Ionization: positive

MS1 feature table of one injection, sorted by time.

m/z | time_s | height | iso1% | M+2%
163.943 | 1149 | 1.7e1 | - | -
262.864 | 1149 | 1.4e1 | - | -
186.963 | 1150 | 2.8e1 | - | -
112.960 | 1150 | 5.3e0 | - | -
111.969 | 1151 | 8.1e0 | - | -
106.991 | 1151 | 7.1e0 | - | -
453.768 | 1151 | 5.1e0 | - | -
118.946 | 1152 | 3.9e1 | - | -
142.965 | 1152 | 2.0e1 | - | -
135.947 | 1153 | 3.7e1 | - | -
114.972 | 1153 | 1.2e1 | - | -
155.005 | 1153 | 3.0e0 | - | -
136.957 | 1154 | 7.1e0 | - | -
141.000 | 1154 | 5.1e0 | - | -
297.088 | 1155 | 3.0e0 | - | -
155.005 | 1155 | 3.0e0 | - | -
143.961 | 1155 | 2.7e1 | - | -
100.937 | 1156 | 1.2e1 | - | -
133.951 | 1156 | 6.1e0 | - | -
107.951 | 1156 | 1.8e1 | - | -
191.934 | 1156 | 4.1e0 | - | -
163.096 | 1158 | 5.1e0 | - | -
118.945 | 1159 | 4.3e1 | - | -
112.959 | 1159 | 5.1e0 | - | -
179.078 | 1160 | 5.1e0 | - | -
139.032 | 1160 | 6.1e0 | - | -
145.930 | 1161 | 3.9e1 | - | -
161.979 | 1161 | 4.1e0 | - | -
143.961 | 1162 | 2.8e1 | - | -
139.961 | 1162 | 1.1e1 | - | -
163.110 | 1162 | 5.8e0 | - | -
297.083 | 1163 | 5.1e0 | - | -
102.007 | 1164 | 4.1e0 | - | -
163.939 | 1165 | 2.0e1 | - | -
512.788 | 1165 | 3.0e0 | - | -
